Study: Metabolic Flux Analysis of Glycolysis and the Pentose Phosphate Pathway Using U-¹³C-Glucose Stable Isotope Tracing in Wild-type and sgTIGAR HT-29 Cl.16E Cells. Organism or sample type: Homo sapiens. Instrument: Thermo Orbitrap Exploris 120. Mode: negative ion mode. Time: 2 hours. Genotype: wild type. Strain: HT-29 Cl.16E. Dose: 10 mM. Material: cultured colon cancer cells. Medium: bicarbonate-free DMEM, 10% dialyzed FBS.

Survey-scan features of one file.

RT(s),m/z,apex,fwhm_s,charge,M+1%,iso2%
370,116.9286,8.2e5,9,-,-,-
370,168.9894,5.4e5,4,-,-,-
370,97.9595,4.9e5,2,-,-,-
370,176.9169,4.1e5,1,-,-,-
370,336.8589,3.7e5,2,-,-,-
370,456.8080,3.2e5,1,-,-,-
370,617.8915,2.8e5,1,-,-,-
370,260.8733,2.5e5,2,-,-,-
370,195.9269,2.5e5,1,-,-,-
370,79.9573,2.5e5,2,-,-,-
370,118.9421,2.2e5,3,-,-,-
370,358.8408,2.0e5,2,-,-,-
370,174.9374,1.2e6,2,-,-,-
370,141.0171,1.4e6,3,-,-,-
370,249.0382,5.7e5,1,-,-,-
370,252.9148,2.4e5,2,-,-,-
370,282.9482,1.9e5,4,-,-,-
370,393.0106,1.8e5,4,-,-,-
371,294.9935,8.9e5,3,-,-,-
371,173.0091,7.1e5,1,-,-,-
371,196.8949,5.4e5,3,-,-,-
371,599.1119,4.4e5,2,1,24,11
371,293.9971,2.3e5,1,-,-,-
371,372.9707,2.1e5,1,-,-,-
371,337.0405,1.9e5,3,-,-,-
371,297.0002,1.8e5,1,-,-,-
371,594.0952,1.4e6,2,1,19,7
371,192.0231,9.7e5,1,-,-,-
371,588.0750,9.4e5,2,1,23,6
371,146.0459,8.4e5,1,-,-,-
371,593.0917,2.9e5,2,-,-,-
371,194.0298,2.4e5,1,-,-,-
371,616.0771,1.8e5,2,-,-,-
371,236.9880,6.6e5,3,1,9,27
371,128.0354,3.5e5,9,-,-,-
371,117.0104,8.8e5,2,-,-,-
372,134.8947,4.6e5,2,-,-,-
372,282.9577,2.2e5,2,-,-,-
372,146.9660,1.9e5,2,-,-,-
372,235.9917,1.9e5,3,-,-,-
373,241.0595,5.8e5,4,-,-,-
373,112.0121,4.9e5,4,-,-,-
373,211.0013,4.4e5,2,-,-,-
373,216.0181,2.5e5,2,-,-,-
373,174.9374,2.1e5,3,-,-,-
373,631.9413,2.0e5,2,-,-,-
373,308.9783,4.3e5,3,-,-,-
373,275.0078,2.6e5,2,-,-,-
373,313.9951,1.8e5,2,-,-,-
374,187.9957,1.0e6,2,-,-,-
374,554.9565,4.2e5,5,1,43,-
374,539.4495,3.4e5,4,2,90,-
374,611.9583,2.4e5,4,-,-,-
374,184.9857,2.4e5,2,-,-,-
374,626.9366,2.0e5,5,1,57,-
374,808.4508,1.9e5,1,-,-,-
374,579.9562,1.8e5,2,-,-,-
374,466.0021,8.5e5,3,1,27,-
374,590.9886,6.5e5,4,-,-,-
374,786.4722,5.9e5,3,-,-,-
374,541.4571,5.6e5,3,2,67,-
374,278.8717,5.0e5,3,-,-,-
374,798.4598,4.3e5,3,2,55,-
374,1034.9529,4.1e5,4,-,-,-
374,508.0117,3.6e5,4,-,-,-
374,267.4841,3.3e5,2,-,-,-
374,471.0187,3.2e5,4,-,-,-
374,806.4435,3.0e5,5,-,-,-
374,689.0545,2.5e5,7,-,-,-
374,218.0129,2.2e5,2,-,-,-
374,1018.0001,2.1e5,4,-,-,-
374,590.4455,1.9e5,1,-,-,-
374,229.0466,1.9e5,2,-,-,-
374,783.9643,1.4e6,3,2,77,-
374,202.0263,1.2e6,4,1,21,-
374,203.0866,9.7e5,4,-,-,-
374,521.9900,9.6e5,3,2,60,-
374,236.0234,8.5e5,2,-,-,-
374,591.9931,8.4e5,4,-,-,-
374,794.9512,7.6e5,3,2,108,-
374,711.0230,4.9e5,3,1,35,22
374,304.4705,3.8e5,2,2,62,-
374,712.1609,2.8e5,2,-,-,-
374,158.9391,2.8e5,3,-,-,-
374,408.0115,2.6e5,5,-,-,-
374,550.9853,2.4e5,2,-,-,-
374,195.0330,2.4e5,4,-,-,-
374,447.9914,2.3e5,4,-,-,-
374,343.0371,2.2e5,2,-,-,-
374,815.4264,2.0e5,2,-,-,-
374,727.2115,2.0e5,2,-,-,-
374,280.9494,1.8e5,2,-,-,-
374,184.0102,1.8e5,4,-,-,-
374,293.4859,1.8e5,3,-,-,-
374,508.9984,1.9e6,5,-,-,-
374,609.9609,1.6e6,6,1,33,-
374,549.9398,1.1e6,5,1,32,13
374,781.4561,9.1e5,3,2,83,-
374,533.4750,6.1e5,3,1,49,-
374,345.0088,4.3e5,6,-,-,-
374,312.4638,4.1e5,4,-,-,-
374,296.8822,3.8e5,3,-,-,-
374,395.9134,3.4e5,3,-,-,-
374,669.9697,3.4e5,2,1,68,28
374,570.9721,3.0e5,4,1,31,-
374,235.9737,2.8e5,6,-,-,-
374,157.0357,2.7e5,3,-,-,-
374,120.0316,2.6e5,86,-,-,-
374,612.9412,2.4e5,2,-,-,-
374,284.9782,2.3e5,2,-,-,-
374,402.9949,2.0e5,6,-,-,-
374,576.9464,2.0e5,4,-,-,-
374,74.0248,1.8e5,11,-,-,-
375,266.9824,9.6e5,4,-,-,-
375,614.9777,7.0e5,5,1,39,16
375,538.9483,6.9e5,3,-,-,-
375,607.9245,6.2e5,3,1,38,-
375,792.4433,5.6e5,4,2,110,-
375,545.9682,5.4e5,4,1,35,17
375,562.9060,5.1e5,5,-,-,-
375,265.4819,4.9e5,2,-,-,-
375,398.9208,4.8e5,4,1,24,-
375,786.9739,4.4e5,4,2,114,-
375,518.9799,3.6e5,3,-,-,-
375,260.8606,3.4e5,2,-,-,-
375,1039.9698,3.3e5,3,1,59,-
375,803.4350,3.0e5,5,1,60,50
375,302.4640,2.6e5,4,-,-,-
375,293.4587,2.5e5,4,-,-,-
375,547.9434,2.2e5,6,-,-,-
375,890.2692,2.0e5,2,-,-,-
375,814.4288,2.0e5,6,-,-,-
375,472.0209,2.0e5,2,-,-,-
375,396.9165,1.9e5,3,-,-,-
375,351.0725,1.8e5,2,-,-,-
375,565.9553,7.5e5,4,1,15,-
375,625.9344,6.5e5,6,-,-,-
375,399.9176,4.9e5,4,-,-,-
375,522.9922,3.8e5,3,-,-,-
375,805.9429,3.7e5,5,1,78,36
375,135.0442,3.1e5,2,-,-,-
375,1035.9548,2.5e5,4,-,-,-
375,809.4515,1.8e5,4,-,-,-
375,510.0019,1.5e6,5,-,-,-
375,520.9847,5.7e5,4,2,52,-
375,346.0557,3.4e5,5,-,-,-
375,630.9512,2.8e5,5,-,-,-
375,158.9256,2.3e5,5,-,-,-
375,567.9228,1.9e5,4,-,-,-
375,429.0319,1.8e5,4,-,-,-
375,168.9894,5.9e5,9,-,-,-
375,265.1479,3.6e5,4,-,-,-
375,542.4576,2.7e5,4,-,-,-
375,641.0905,2.0e5,28,-,-,-
375,807.4444,2.0e5,5,2,68,-
376,217.0030,1.6e6,7,-,-,-
376,135.0506,1.3e6,3,-,-,-
376,603.9565,2.8e5,5,-,-,-
376,272.4806,2.0e5,4,-,-,-
376,816.9379,1.8e5,4,-,-,-
377,96.9696,1.2e6,11,-,-,-
377,141.0170,1.2e6,3,-,-,-
377,168.0431,7.9e5,1,-,-,-
377,113.0155,4.1e5,3,-,-,-
377,533.9905,3.0e5,7,-,-,-
377,195.0330,3.0e5,1,-,-,-
377,803.9373,2.1e5,6,-,-,-
377,647.9156,2.9e5,6,-,-,-
377,193.0241,2.0e5,13,-,-,-
377,543.9444,2.3e5,9,-,-,-
377,196.8949,9.2e5,6,-,-,-
377,528.9738,3.6e5,6,-,-,-
377,691.9643,1.9e5,9,-,-,-
378,532.9872,1.0e6,9,-,-,-
378,476.5194,2.0e5,4,-,-,-
378,194.0296,1.9e5,2,-,-,-
378,173.0092,7.9e5,8,-,-,-
378,112.0517,8.5e5,24,-,-,-
378,538.9559,2.3e5,2,-,-,-
379,429.0937,2.4e5,3,1,31,-
379,254.9912,1.4e6,2,1,7,-
379,87.0087,5.1e5,13,-,-,-
379,437.9915,2.1e5,2,-,-,-
379,272.0888,2.0e5,6,-,-,-
379,447.0626,8.6e5,4,-,-,-
379,304.0609,2.3e5,4,-,-,-
379,320.0558,2.0e5,2,-,-,-
379,261.0113,1.9e5,2,-,-,-
380,141.0170,1.3e6,3,-,-,-
380,247.0572,8.7e5,3,1,10,7
380,194.0297,3.2e5,2,-,-,-
380,132.0303,2.2e5,3,-,-,-
380,554.9691,2.2e5,7,-,-,-
380,185.0568,1.9e5,2,-,-,-
380,386.0333,1.7e6,2,1,12,17
380,360.0483,2.0e5,3,-,-,-
380,112.0122,9.1e5,9,-,-,-
380,294.9934,4.4e5,6,-,-,-
380,236.9880,4.3e5,9,-,-,-
380,129.0194,4.0e5,10,-,-,-
380,469.0445,2.7e5,4,1,21,20
380,113.0356,2.5e5,3,-,-,-
380,192.0231,9.9e5,2,-,-,-
380,113.0155,6.7e5,5,-,-,-
380,288.9496,3.7e5,8,-,-,-
380,187.9957,3.3e5,3,-,-,-
380,85.0295,3.3e5,13,-,-,-
381,88.9880,7.5e5,3,-,-,-
381,196.0365,2.6e5,4,1,21,-
381,175.0158,2.0e5,5,-,-,-
381,303.0834,1.3e6,3,-,-,-
381,192.0231,8.7e5,4,-,-,-
381,549.9524,5.6e5,8,-,-,-
381,168.9894,5.2e5,2,-,-,-
381,631.9562,1.8e5,11,-,-,-
381,647.9310,2.1e5,6,-,-,-
381,88.0404,2.0e5,2,-,-,-
382,194.9058,1.4e6,6,-,-,-
382,317.0991,6.0e5,3,1,11,-
382,171.9106,3.3e5,5,-,-,-
382,168.9893,4.6e5,1,-,-,-
383,134.8947,4.8e5,8,-,-,-
383,136.0243,5.0e5,11,-,-,-
383,117.0104,3.9e5,5,-,-,-
383,136.8917,1.9e5,14,-,-,-
383,168.9894,4.8e5,2,-,-,-
384,398.0252,2.7e5,2,-,-,-
384,243.0623,1.9e5,5,1,14,-
384,376.0432,4.9e5,3,1,12,18
384,275.0885,5.1e5,2,1,15,-
384,289.0678,2.2e5,3,-,-,-
384,271.0572,8.1e5,4,1,11,-
384,88.0404,1.8e5,3,-,-,-
385,146.9660,4.2e5,3,-,-,-
385,402.0109,1.2e6,4,1,12,-
385,78.9590,9.1e5,2,-,-,-
385,134.8947,4.9e5,7,-,-,-
385,615.1068,3.3e5,3,1,27,11
385,195.9058,3.3e5,11,-,-,-
386,141.0170,1.8e6,4,-,-,-
386,116.9286,8.7e5,5,-,-,-
386,610.0901,8.5e5,3,1,16,5
387,78.9591,7.9e5,2,-,-,-
388,141.0170,1.9e6,1,-,-,-
388,117.0104,3.0e5,6,-,-,-
388,112.0122,4.0e5,2,-,-,-
388,620.0202,1.3e6,3,1,18,5
388,116.9286,8.8e5,7,-,-,-
388,764.0502,8.7e5,3,1,24,9
388,747.0852,2.5e5,3,1,28,-
388,663.9842,2.2e5,3,1,20,-
388,305.0231,1.8e5,10,-,-,-
389,141.0170,1.9e6,2,-,-,-
389,111.0088,1.3e6,4,-,-,-
389,168.9894,5.0e5,5,-,-,-
389,146.9660,7.8e5,5,-,-,-
389,336.0508,3.1e5,3,1,12,14
389,272.0889,2.4e5,3,1,15,17
389,364.9607,2.1e5,10,-,-,-
390,282.9577,2.8e5,11,-,-,-
390,146.9660,8.0e5,1,-,-,-
390,272.8832,3.1e5,12,-,-,-
390,143.9915,2.7e5,9,-,-,-
391,113.0155,1.2e6,1,-,-,-
391,114.0188,6.2e5,1,-,-,-
391,173.0091,5.9e5,1,-,-,-
391,196.0365,5.2e5,2,-,-,-
391,168.9894,5.0e5,2,-,-,-
391,136.0244,3.4e5,2,-,-,-
391,88.9880,3.4e5,4,-,-,-
391,78.9591,9.8e5,3,-,-,-
391,115.0222,5.6e5,1,-,-,-
392,194.0298,1.8e6,1,-,-,-
392,96.9696,7.1e5,2,-,-,-
392,130.9986,2.9e5,1,-,-,-
392,630.9107,1.8e5,4,-,-,-
392,114.0189,1.5e6,1,-,-,-
392,173.0092,1.3e6,3,-,-,-
392,175.0159,9.6e5,2,-,-,-
392,131.0261,2.6e5,2,-,-,-
393,115.0222,8.4e5,1,-,-,-
393,610.1131,3.3e5,4,-,-,-
393,646.8851,2.5e5,4,-,-,-
393,78.9591,1.5e6,1,-,-,-
393,297.0002,1.2e6,3,-,-,-
393,372.9707,3.9e5,2,-,-,-
393,531.9419,3.7e5,4,-,-,-
393,548.9075,3.2e5,4,-,-,-
393,296.0038,3.2e5,4,-,-,-
393,299.0070,3.1e5,4,-,-,-
393,624.8884,1.8e5,4,-,-,-
393,294.9934,1.8e6,3,1,9,3
393,168.9894,6.3e5,10,-,-,-
393,194.9058,6.2e5,3,-,-,-
393,337.0405,4.8e5,4,-,-,-
393,293.9971,4.7e5,3,-,-,-
393,339.0471,3.4e5,4,-,-,-
393,771.4103,1.9e5,3,-,-,-
393,235.9737,1.9e5,7,-,-,-
393,133.0143,1.7e6,1,-,-,-
393,111.0200,1.5e6,2,1,10,-
393,526.9251,1.1e6,4,1,10,-
393,73.0296,8.7e5,2,-,-,-
393,374.9775,2.4e5,3,-,-,-
394,96.9696,6.2e5,8,-,-,-
394,608.9155,3.3e5,4,1,30,13
394,518.4365,2.7e5,2,1,39,-
394,520.9174,2.4e5,4,-,-,-
394,591.9505,2.2e5,4,-,-,-
394,760.4192,2.1e5,3,2,54,-
394,602.9073,2.0e5,4,1,26,-
394,768.9023,1.9e5,2,2,50,-
394,624.9039,1.9e5,4,-,-,-
394,323.0287,1.8e5,4,-,-,-
394,78.9591,1.8e6,2,-,-,-
394,201.0255,1.8e6,4,1,7,15
394,509.9600,9.2e5,4,1,19,19
394,217.0030,8.1e5,6,-,-,-
394,493.9459,6.9e5,3,2,40,-
394,586.9338,6.2e5,4,1,27,-
394,410.9139,6.1e5,5,-,-,-
394,515.9285,4.0e5,3,1,28,-
394,196.8949,2.9e5,3,-,-,-
394,252.4626,2.8e5,5,-,-,-
394,542.9279,2.1e5,2,-,-,-
394,410.0183,2.1e5,4,-,-,-
394,408.0117,1.2e6,5,-,-,-
394,254.4701,6.3e5,4,-,-,-
394,526.9127,5.5e5,4,1,26,-
394,504.9313,4.1e5,3,1,34,16
394,202.0263,2.4e5,6,-,-,-
394,133.0143,1.9e6,1,-,-,-
394,569.9686,1.3e6,5,1,27,14
394,392.9033,1.2e6,5,1,15,4
394,73.0295,1.0e6,2,-,-,-
394,496.4543,4.9e5,3,2,43,-
394,397.9201,4.4e5,5,-,-,-
394,486.9747,4.2e5,4,-,-,-
394,757.9114,2.3e5,3,-,-,-
395,194.0298,1.9e6,2,-,-,-
395,251.9617,1.7e6,5,-,-,-
395,135.0210,5.5e5,2,-,-,-
395,252.9604,2.9e5,4,-,-,-
395,88.0404,2.1e5,8,-,-,-
395,175.0248,1.0e6,1,1,7,-
395,811.0138,2.4e5,2,-,-,-
395,822.0055,2.3e5,2,2,56,-
395,415.9307,2.3e5,5,-,-,-
395,409.0151,2.2e5,5,-,-,-
395,275.0174,1.9e5,5,-,-,-
395,78.9591,1.7e6,3,-,-,-
395,175.0159,9.2e5,3,-,-,-
395,677.0903,3.0e5,2,1,25,-
395,130.0874,2.5e5,95,-,-,-
396,115.0222,1.0e6,4,-,-,-
396,580.0191,2.3e5,2,2,45,-
396,570.0309,2.2e5,2,-,-,-
396,157.0143,1.2e6,2,1,9,-
396,128.0353,7.8e5,1,-,-,-
396,556.1301,3.3e5,3,-,-,-
396,656.1122,3.1e5,2,-,-,-
396,131.0260,2.9e5,3,-,-,-
396,875.1070,2.5e5,1,2,54,-
396,114.0189,1.7e6,2,-,-,-
396,175.0248,1.4e6,2,-,-,-
396,175.0159,1.3e6,3,-,-,-
396,558.0376,9.2e5,4,2,56,-
396,129.0194,8.7e5,8,-,-,-
396,86.0328,3.8e5,9,-,-,-
396,864.1162,2.6e5,2,2,98,-
396,569.0287,2.6e5,3,2,62,-
396,877.6155,1.9e5,4,1,43,-
396,173.0091,1.9e6,2,-,-,-
396,87.0087,1.6e6,8,-,-,-
396,201.0255,1.2e6,6,-,-,-
396,256.0850,2.5e5,3,-,-,-
397,554.1233,9.3e5,3,1,21,-
397,135.0209,5.8e5,1,-,-,-
397,130.9986,4.9e5,9,-,-,-
397,353.0044,4.9e5,3,-,-,-
397,560.5463,3.8e5,3,-,-,-
397,307.0700,1.1e6,4,-,-,-
397,288.0660,2.1e5,3,-,-,-
397,176.0192,1.8e5,9,-,-,-
397,316.0596,7.9e5,4,2,35,-
397,616.1482,3.9e5,2,-,-,-
397,210.0884,3.6e5,3,-,-,-
397,116.0256,3.5e5,9,-,-,-
397,130.0227,3.3e5,9,-,-,-
397,177.0226,2.8e5,9,-,-,-
397,119.0171,2.7e5,2,-,-,-
397,326.0429,2.2e5,5,-,-,-
397,209.1547,2.2e5,4,-,-,-
397,254.0783,1.5e6,4,1,13,-
397,128.0353,1.2e6,3,-,-,-
397,201.0710,6.8e5,4,1,24,20
397,340.0552,5.5e5,4,-,-,-
397,297.0667,4.9e5,2,2,31,-
397,482.1022,4.6e5,3,-,-,-
397,340.0445,4.0e5,2,-,-,-
